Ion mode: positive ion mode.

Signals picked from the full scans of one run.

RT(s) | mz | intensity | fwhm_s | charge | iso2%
917 | 602.574 | 2.4e1 | 13 | - | -
917 | 636.648 | 2.0e1 | 4 | - | -
917 | 308.300 | 1.9e1 | 5 | - | -
917 | 302.898 | 1.7e1 | 6 | - | -
917 | 529.394 | 1.6e1 | 5 | - | -
917 | 156.993 | 2.5e1 | 20 | - | -
918 | 163.997 | 2.2e1 | 7 | - | -
918 | 417.235 | 2.0e1 | 5 | - | -
918 | 690.684 | 1.8e1 | 5 | - | -
918 | 625.658 | 1.7e1 | 4 | - | -
918 | 265.258 | 4.7e1 | 3 | - | -
918 | 559.143 | 4.1e1 | 5 | - | -
918 | 604.576 | 3.9e1 | 5 | - | -
918 | 551.548 | 2.5e1 | 5 | - | -
918 | 567.572 | 2.5e1 | 4 | - | -
918 | 572.523 | 2.1e1 | 4 | - | -
918 | 614.562 | 2.1e1 | 6 | - | -
918 | 621.622 | 2.1e1 | 3 | - | -
919 | 800.540 | 4.7e1 | 5 | - | -
919 | 423.315 | 4.1e1 | 4 | - | -
919 | 568.198 | 2.9e1 | 4 | - | -
919 | 554.181 | 2.2e1 | 3 | - | -
919 | 593.600 | 2.1e1 | 7 | - | -
919 | 125.972 | 1.6e1 | 6 | - | -
919 | 648.645 | 3.0e1 | 7 | - | -
919 | 574.540 | 2.5e1 | 3 | - | -
919 | 633.429 | 2.4e1 | 3 | - | -
919 | 871.505 | 2.3e1 | 4 | - | -
919 | 167.992 | 2.0e1 | 4 | - | -
919 | 525.520 | 1.8e1 | 4 | - | -
920 | 496.483 | 3.5e1 | 3 | - | -
920 | 117.966 | 2.7e1 | 12 | - | -
920 | 561.523 | 2.0e1 | 13 | - | -
920 | 553.556 | 1.9e1 | 5 | - | -
920 | 558.521 | 1.7e1 | 4 | - | -
920 | 167.987 | 1.6e1 | 8 | - | -
920 | 110.521 | 1.6e1 | 20 | - | -
920 | 243.891 | 6.2e1 | 30 | - | -
920 | 615.503 | 5.2e1 | 5 | - | -
920 | 599.423 | 4.3e1 | 6 | - | -
920 | 600.424 | 4.2e1 | 5 | - | -
920 | 154.990 | 3.2e1 | 5 | - | -
920 | 270.284 | 2.6e1 | 6 | - | -
920 | 528.556 | 2.0e1 | 3 | - | -
920 | 481.316 | 1.8e1 | 4 | - | -
920 | 484.494 | 1.6e1 | 9 | - | -
921 | 829.541 | 6.0e1 | 3 | - | -
921 | 101.510 | 4.4e1 | 39 | - | -
921 | 534.513 | 3.4e1 | 4 | - | -
921 | 617.423 | 3.4e1 | 5 | - | -
921 | 830.514 | 2.9e1 | 5 | - | -
921 | 154.978 | 2.8e1 | 6 | - | -
921 | 801.548 | 2.1e1 | 5 | - | -
921 | 620.624 | 4.2e1 | 7 | - | -
921 | 594.607 | 4.2e1 | 4 | - | -
921 | 313.910 | 3.8e1 | 15 | - | -
921 | 526.542 | 3.1e1 | 7 | - | -
921 | 579.577 | 1.7e1 | 9 | - | -
922 | 540.559 | 4.7e1 | 9 | - | -
922 | 632.617 | 2.4e1 | 7 | - | -
922 | 674.657 | 2.1e1 | 5 | - | -
922 | 542.575 | 1.8e1 | 7 | - | -
922 | 566.569 | 4.2e1 | 5 | - | -
922 | 506.476 | 2.5e1 | 8 | - | -
922 | 103.961 | 1.6e1 | 8 | - | -
923 | 138.981 | 3.9e1 | 7 | - | -
923 | 241.893 | 3.8e1 | 6 | - | -
923 | 158.966 | 3.6e1 | 9 | - | -
923 | 646.617 | 2.5e1 | 4 | - | -
923 | 758.577 | 2.0e1 | 4 | - | -
923 | 796.569 | 1.8e1 | 5 | - | -
923 | 794.584 | 7.5e1 | 15 | - | -
923 | 618.600 | 3.4e1 | 7 | - | -
923 | 786.489 | 3.3e1 | 6 | - | -
923 | 532.489 | 3.1e1 | 5 | - | -
924 | 552.552 | 5.2e1 | 9 | - | -
924 | 522.508 | 4.2e1 | 24 | - | -
924 | 634.628 | 3.4e1 | 5 | - | -
924 | 605.582 | 2.6e1 | 4 | - | -
924 | 927.239 | 2.1e1 | 7 | - | -
924 | 715.207 | 2.0e1 | 12 | - | -
924 | 282.912 | 1.6e1 | 6 | - | -
924 | 550.544 | 5.4e1 | 6 | - | -
924 | 606.597 | 4.3e1 | 10 | - | -
924 | 692.645 | 2.3e1 | 4 | - | -
924 | 637.643 | 2.0e1 | 7 | - | -
924 | 336.313 | 1.6e1 | 4 | - | -
925 | 605.603 | 2.8e1 | 6 | - | -
925 | 520.492 | 2.6e1 | 8 | - | -
925 | 630.612 | 2.5e1 | 3 | - | -
925 | 603.569 | 2.3e1 | 8 | - | -
925 | 633.627 | 2.1e1 | 8 | - | -
925 | 782.575 | 1.6e1 | 5 | - | -
925 | 523.511 | 2.3e1 | 15 | - | -
925 | 509.500 | 1.7e1 | 4 | - | -
926 | 538.534 | 5.7e1 | 5 | - | -
926 | 615.496 | 5.3e1 | 5 | - | -
926 | 566.567 | 4.8e1 | 3 | - | -
926 | 526.535 | 3.2e1 | 4 | - | -
926 | 600.543 | 2.0e1 | 5 | - | -
926 | 733.464 | 6.3e1 | 5 | - | -
926 | 734.456 | 3.2e1 | 4 | - | -
926 | 775.478 | 2.9e1 | 4 | - | -
926 | 140.964 | 2.7e1 | 8 | - | -
926 | 482.479 | 2.4e1 | 10 | - | -
926 | 635.647 | 2.1e1 | 4 | - | -
927 | 564.553 | 5.5e1 | 7 | - | -
927 | 620.613 | 4.2e1 | 12 | - | -
927 | 592.591 | 4.1e1 | 11 | - | -
927 | 604.585 | 3.7e1 | 14 | - | -
927 | 496.485 | 3.0e1 | 5 | - | -
927 | 117.963 | 2.5e1 | 19 | - | -
927 | 660.659 | 2.4e1 | 6 | - | -
927 | 178.996 | 1.7e1 | 5 | - | -
927 | 508.488 | 3.4e1 | 5 | - | -
927 | 602.580 | 3.3e1 | 5 | - | -
927 | 341.924 | 2.2e1 | 3 | - | -
927 | 827.505 | 1.9e1 | 3 | - | -
927 | 182.190 | 1.9e1 | 4 | - | -
928 | 524.523 | 4.9e1 | 7 | - | -
928 | 548.520 | 4.1e1 | 14 | - | -
928 | 453.789 | 3.6e1 | 6 | - | -
928 | 595.595 | 2.3e1 | 8 | - | -
928 | 642.609 | 1.9e1 | 4 | - | -
928 | 649.644 | 1.6e1 | 10 | - | -
928 | 562.543 | 5.3e1 | 20 | - | -
928 | 538.541 | 5.0e1 | 18 | - | -
928 | 241.893 | 3.7e1 | 6 | - | -
928 | 313.906 | 2.9e1 | 7 | - | -
928 | 678.669 | 2.7e1 | 5 | - | -
928 | 140.966 | 2.2e1 | 4 | - | -
928 | 511.501 | 2.2e1 | 3 | - | -
928 | 664.684 | 2.0e1 | 6 | - | -
928 | 656.618 | 2.0e1 | 6 | - | -
929 | 522.508 | 4.7e1 | 48 | - | -
929 | 534.507 | 4.1e1 | 9 | - | -
929 | 245.887 | 3.6e1 | 5 | - | -
929 | 525.517 | 2.2e1 | 4 | - | -
930 | 550.538 | 5.9e1 | 13 | - | -
930 | 512.519 | 3.7e1 | 16 | 1 | -
930 | 546.496 | 3.1e1 | 7 | - | -
930 | 146.983 | 3.1e1 | 5 | - | -
930 | 610.630 | 2.9e1 | 4 | - | -
930 | 688.681 | 2.4e1 | 7 | - | -
930 | 637.672 | 2.1e1 | 4 | - | -
930 | 532.494 | 2.0e1 | 6 | - | -
930 | 561.526 | 1.8e1 | 3 | - | -
930 | 604.587 | 4.5e1 | 7 | - | -
930 | 636.653 | 2.9e1 | 4 | - | -
931 | 594.599 | 5.4e1 | 8 | - | -
931 | 596.616 | 3.5e1 | 9 | - | -
931 | 618.597 | 3.4e1 | 8 | - | -
931 | 463.306 | 2.4e1 | 4 | - | -
931 | 182.193 | 2.0e1 | 4 | - | -
931 | 576.551 | 4.3e1 | 21 | - | -
931 | 300.905 | 2.7e1 | 5 | - | -
931 | 623.634 | 2.3e1 | 11 | - | -
931 | 224.992 | 1.7e1 | 10 | - | -
931 | 100.957 | 1.6e1 | 4 | - | -
932 | 144.986 | 6.4e1 | 33 | - | -
932 | 634.635 | 3.9e1 | 10 | - | -
932 | 103.959 | 1.8e1 | 10 | - | -
932 | 429.320 | 1.7e1 | 4 | - | -
932 | 186.981 | 5.6e1 | 9 | - | -
932 | 158.968 | 3.4e1 | 15 | - | -
932 | 138.979 | 2.8e1 | 13 | - | -
932 | 672.659 | 1.8e1 | 5 | - | -
933 | 536.520 | 5.3e1 | 24 | - | -
933 | 154.974 | 3.0e1 | 5 | - | -
933 | 782.575 | 2.9e1 | 4 | - | -
933 | 541.553 | 2.1e1 | 12 | - | -
933 | 317.288 | 1.7e1 | 4 | - | -
933 | 470.484 | 1.6e1 | 5 | - | -
933 | 632.616 | 4.5e1 | 5 | - | -
933 | 618.608 | 3.7e1 | 6 | - | -
933 | 526.551 | 3.3e1 | 4 | - | -
933 | 625.653 | 2.2e1 | 5 | - | -
934 | 650.663 | 3.9e1 | 4 | - | -
934 | 165.997 | 3.7e1 | 7 | - | -
934 | 606.604 | 3.7e1 | 4 | - | -
934 | 577.552 | 2.6e1 | 7 | - | -
934 | 581.590 | 2.3e1 | 4 | - | -
934 | 596.607 | 4.1e1 | 6 | - | -
934 | 662.659 | 3.6e1 | 4 | - | -
934 | 610.634 | 3.4e1 | 3 | - | -
934 | 660.653 | 2.9e1 | 4 | - | -
934 | 589.557 | 2.1e1 | 7 | - | -
934 | 651.675 | 2.0e1 | 3 | - | -
934 | 676.679 | 1.7e1 | 7 | - | -
934 | 621.626 | 1.6e1 | 4 | - | -
935 | 165.993 | 3.7e1 | 8 | - | -
935 | 565.553 | 3.0e1 | 6 | - | -
935 | 603.574 | 2.6e1 | 4 | - | -
935 | 664.673 | 2.3e1 | 9 | - | -
935 | 609.618 | 2.2e1 | 4 | - | -
935 | 575.541 | 1.6e1 | 5 | - | -
935 | 594.595 | 4.6e1 | 6 | 1 | -
935 | 624.646 | 3.7e1 | 10 | - | -
935 | 496.495 | 3.2e1 | 13 | - | -
935 | 586.548 | 3.1e1 | 4 | - | -
935 | 156.993 | 1.6e1 | 6 | - | -
936 | 144.984 | 5.7e1 | 9 | - | -
936 | 649.418 | 5.0e1 | 5 | - | -
936 | 538.536 | 4.9e1 | 3 | - | -
936 | 634.421 | 3.2e1 | 4 | - | -
936 | 316.206 | 3.1e1 | 2 | - | -
936 | 163.995 | 2.6e1 | 19 | - | -
936 | 674.660 | 2.5e1 | 5 | 1 | -
936 | 382.252 | 2.3e1 | 3 | - | -
936 | 927.242 | 1.7e1 | 6 | - | -
936 | 317.218 | 4.1e1 | 5 | - | -
936 | 963.612 | 3.2e1 | 14 | - | -
936 | 567.571 | 3.0e1 | 12 | - | -
936 | 284.918 | 2.7e1 | 10 | - | -
936 | 467.288 | 1.9e1 | 2 | - | -
936 | 670.645 | 1.7e1 | 3 | - | -
936 | 484.389 | 1.6e1 | 5 | - | -
937 | 616.422 | 7.0e1 | 6 | - | -
937 | 615.407 | 6.3e1 | 7 | - | -
937 | 578.573 | 5.0e1 | 23 | - | -
937 | 510.506 | 4.2e1 | 26 | - | -
937 | 115.969 | 3.6e1 | 18 | - | -
937 | 181.131 | 2.9e1 | 7 | - | -
937 | 146.983 | 2.8e1 | 3 | - | -
937 | 603.566 | 2.2e1 | 5 | - | -
937 | 715.203 | 1.9e1 | 8 | - | -
937 | 778.555 | 1.8e1 | 6 | - | -
937 | 576.560 | 5.0e1 | 8 | - | -
937 | 606.596 | 4.5e1 | 5 | 1 | -
937 | 181.128 | 3.8e1 | 6 | - | -
937 | 537.533 | 2.6e1 | 4 | - | -
937 | 650.426 | 2.5e1 | 8 | - | -
937 | 563.540 | 1.9e1 | 3 | - | -
938 | 566.566 | 7.4e1 | 9 | - | -
938 | 633.420 | 6.3e1 | 6 | - | -
938 | 648.641 | 3.7e1 | 9 | - | -
938 | 451.288 | 2.6e1 | 6 | - | -
938 | 313.916 | 2.4e1 | 3 | - | -
938 | 783.589 | 1.9e1 | 4 | - | -
938 | 241.888 | 3.7e1 | 7 | - | -
938 | 646.640 | 3.5e1 | 8 | - | -
938 | 605.584 | 2.6e1 | 4 | - | -
938 | 611.638 | 1.7e1 | 7 | - | -
939 | 526.540 | 4.1e1 | 6 | - | -
939 | 508.483 | 3.5e1 | 4 | - | -
939 | 664.680 | 2.6e1 | 3 | - | -
939 | 650.665 | 2.6e1 | 5 | - | -
939 | 758.573 | 2.5e1 | 10 | - | -
939 | 704.699 | 2.1e1 | 4 | - | -
939 | 622.639 | 4.4e1 | 23 | - | -
939 | 534.502 | 4.2e1 | 7 | - | -
939 | 596.611 | 4.0e1 | 5 | - | -
939 | 638.667 | 2.7e1 | 6 | - | -
939 | 546.504 | 2.5e1 | 5 | - | -
939 | 616.580 | 2.5e1 | 3 | - | -
939 | 581.598 | 2.4e1 | 5 | - | -
939 | 509.484 | 2.3e1 | 5 | - | -
939 | 656.614 | 2.2e1 | 4 | - | -
939 | 702.690 | 2.0e1 | 6 | - | -
939 | 632.426 | 1.6e1 | 4 | - | -
939 | 103.963 | 1.6e1 | 5 | - | -
940 | 552.555 | 5.8e1 | 10 | - | -
940 | 782.580 | 4.8e1 | 19 | - | -
940 | 620.618 | 4.5e1 | 9 | - | -
940 | 558.508 | 2.7e1 | 12 | - | -
940 | 759.572 | 2.0e1 | 3 | - | -
940 | 584.613 | 1.8e1 | 6 | - | -
940 | 569.588 | 1.7e1 | 3 | - | -
940 | 592.583 | 6.3e1 | 8 | - | -
940 | 482.473 | 2.6e1 | 7 | - | -
940 | 628.581 | 2.4e1 | 5 | - | -
940 | 453.783 | 2.2e1 | 4 | - | -
940 | 615.584 | 1.6e1 | 4 | - | -
941 | 566.447 | 7.3e1 | 4 | - | -
941 | 574.540 | 4.1e1 | 27 | - | -
941 | 142.996 | 2.9e1 | 8 | - | -
941 | 626.562 | 2.0e1 | 4 | - | -
941 | 504.455 | 1.8e1 | 6 | - | -
941 | 549.422 | 6.2e1 | 5 | - | -
941 | 562.535 | 4.8e1 | 12 | - | -
941 | 587.377 | 3.8e1 | 4 | - | -
941 | 534.512 | 3.6e1 | 3 | - | -
941 | 539.548 | 3.5e1 | 6 | - | -
941 | 487.259 | 3.0e1 | 5 | - | -
941 | 580.451 | 2.6e1 | 3 | - | -
941 | 690.690 | 1.9e1 | 6 | - | -
941 | 686.660 | 1.8e1 | 8 | - | -
942 | 590.569 | 5.2e1 | 17 | - | -
942 | 100.014 | 3.5e1 | 13 | - | -
942 | 508.492 | 3.5e1 | 4 | - | -
942 | 677.671 | 2.6e1 | 7 | - | -
942 | 563.548 | 2.3e1 | 6 | - | -
942 | 535.510 | 2.2e1 | 12 | - | -
942 | 969.542 | 2.0e1 | 8 | - | -
942 | 587.530 | 2.0e1 | 4 | - | -
942 | 511.518 | 1.8e1 | 4 | - | -
942 | 521.482 | 1.7e1 | 5 | - | -
942 | 443.349 | 1.5e1 | 5 | - | -
942 | 486.264 | 6.0e1 | 7 | - | -
942 | 524.530 | 4.6e1 | 5 | - | -
942 | 660.652 | 3.0e1 | 5 | - | -
942 | 158.965 | 2.9e1 | 6 | - | -
942 | 465.287 | 2.6e1 | 4 | - | -
943 | 145.957 | 3.4e1 | 10 | - | -
943 | 520.491 | 3.2e1 | 14 | - | -
943 | 911.533 | 2.6e1 | 4 | - | -
943 | 619.603 | 2.2e1 | 5 | - | -
943 | 166.000 | 2.1e1 | 4 | - | -
943 | 643.600 | 2.0e1 | 5 | - | -
943 | 536.523 | 5.4e1 | 29 | - | -
943 | 548.522 | 5.0e1 | 21 | - | -
943 | 650.656 | 3.6e1 | 4 | - | -
943 | 593.589 | 3.4e1 | 5 | - | -
943 | 486.773 | 3.3e1 | 10 | - | -
943 | 582.602 | 3.2e1 | 18 | - | -
943 | 537.526 | 3.1e1 | 20 | - | -
944 | 485.266 | 3.8e1 | 11 | - | -
944 | 660.640 | 2.7e1 | 5 | - | -
944 | 487.267 | 2.7e1 | 8 | 2 | -
944 | 637.651 | 2.5e1 | 8 | - | -
944 | 518.466 | 2.0e1 | 4 | - | -
944 | 580.586 | 5.6e1 | 34 | 1 | -
944 | 532.477 | 2.9e1 | 6 | - | -
944 | 553.559 | 2.8e1 | 7 | - | -
944 | 600.553 | 2.6e1 | 5 | - | -
944 | 401.291 | 2.1e1 | 5 | - | -
944 | 626.665 | 2.0e1 | 5 | - | -
944 | 489.339 | 1.9e1 | 6 | - | -
944 | 468.462 | 1.8e1 | 2 | - | -
945 | 576.549 | 5.7e1 | 9 | - | -
945 | 620.614 | 4.9e1 | 4 | 1 | -
945 | 618.605 | 4.6e1 | 7 | - | -
945 | 577.560 | 3.1e1 | 8 | - | -
945 | 676.678 | 2.9e1 | 15 | - | -
945 | 911.550 | 2.6e1 | 4 | - | -
945 | 508.500 | 2.6e1 | 3 | - | -
945 | 523.500 | 2.5e1 | 5 | - | -
945 | 657.622 | 1.7e1 | 3 | - | -
945 | 615.572 | 1.7e1 | 6 | - | -
945 | 604.586 | 6.6e1 | 13 | - | -
945 | 566.573 | 6.5e1 | 5 | - | -
945 | 602.562 | 4.4e1 | 5 | - | -
945 | 582.593 | 4.1e1 | 6 | - | -
945 | 650.664 | 4.0e1 | 7 | - | -
945 | 539.535 | 2.6e1 | 4 | - | -
945 | 103.959 | 1.8e1 | 11 | - | -
945 | 663.668 | 1.7e1 | 3 | - | -
946 | 634.639 | 4.0e1 | 6 | - | -
946 | 953.569 | 3.6e1 | 9 | - | -
946 | 579.568 | 3.0e1 | 9 | - | -
946 | 556.572 | 2.5e1 | 12 | - | -
946 | 494.468 | 2.1e1 | 8 | - | -
946 | 546.508 | 2.6e1 | 4 | - | -
946 | 511.501 | 2.5e1 | 4 | - | -
946 | 165.994 | 2.5e1 | 8 | - | -
946 | 954.597 | 2.0e1 | 4 | - | -
946 | 575.546 | 1.9e1 | 6 | - | -
946 | 115.965 | 1.9e1 | 5 | - | -
947 | 568.583 | 6.0e1 | 13 | 1 | -
947 | 975.565 | 4.4e1 | 6 | - | -
947 | 407.336 | 3.9e1 | 6 | - | -
947 | 512.515 | 3.8e1 | 8 | - | -
947 | 607.598 | 3.5e1 | 8 | - | -
947 | 619.609 | 2.4e1 | 5 | - | -
947 | 284.917 | 2.4e1 | 2 | - | -
947 | 163.997 | 2.4e1 | 11 | - | -
947 | 638.671 | 2.3e1 | 5 | - | -
947 | 715.195 | 2.2e1 | 8 | - | -
947 | 688.660 | 1.9e1 | 5 | - | -
947 | 527.538 | 1.7e1 | 4 | - | -
947 | 977.601 | 1.6e1 | 5 | - | -
947 | 608.611 | 6.1e1 | 6 | - | -
947 | 596.620 | 4.6e1 | 17 | - | -
947 | 602.571 | 4.4e1 | 20 | - | -
947 | 662.666 | 4.1e1 | 9 | - | -
947 | 293.255 | 3.0e1 | 4 | - | -
947 | 407.344 | 2.8e1 | 5 | - | -
947 | 595.604 | 2.7e1 | 9 | - | -
947 | 963.597 | 2.5e1 | 8 | - | -
947 | 631.601 | 2.1e1 | 7 | - | -
947 | 379.158 | 1.7e1 | 4 | - | -
948 | 588.555 | 4.4e1 | 7 | - | -
948 | 975.579 | 3.7e1 | 6 | - | -
948 | 399.217 | 3.4e1 | 5 | - | -
948 | 927.252 | 2.7e1 | 14 | - | -
948 | 971.621 | 2.0e1 | 4 | - | -
948 | 239.242 | 1.6e1 | 4 | - | -
948 | 391.281 | 1.6e1 | 3 | - | -
948 | 648.646 | 3.9e1 | 8 | - | -
948 | 534.500 | 3.7e1 | 6 | - | -
948 | 605.588 | 2.8e1 | 4 | - | -
948 | 649.644 | 2.7e1 | 6 | - | -
948 | 631.614 | 2.6e1 | 6 | - | -
948 | 637.407 | 2.6e1 | 4 | - | -
948 | 964.601 | 2.5e1 | 10 | - | -
948 | 632.435 | 2.3e1 | 3 | - | -
948 | 758.571 | 2.1e1 | 6 | - | -
948 | 500.512 | 2.0e1 | 3 | - | -
948 | 865.481 | 1.6e1 | 8 | - | -
949 | 580.580 | 7.0e1 | 2 | - | -
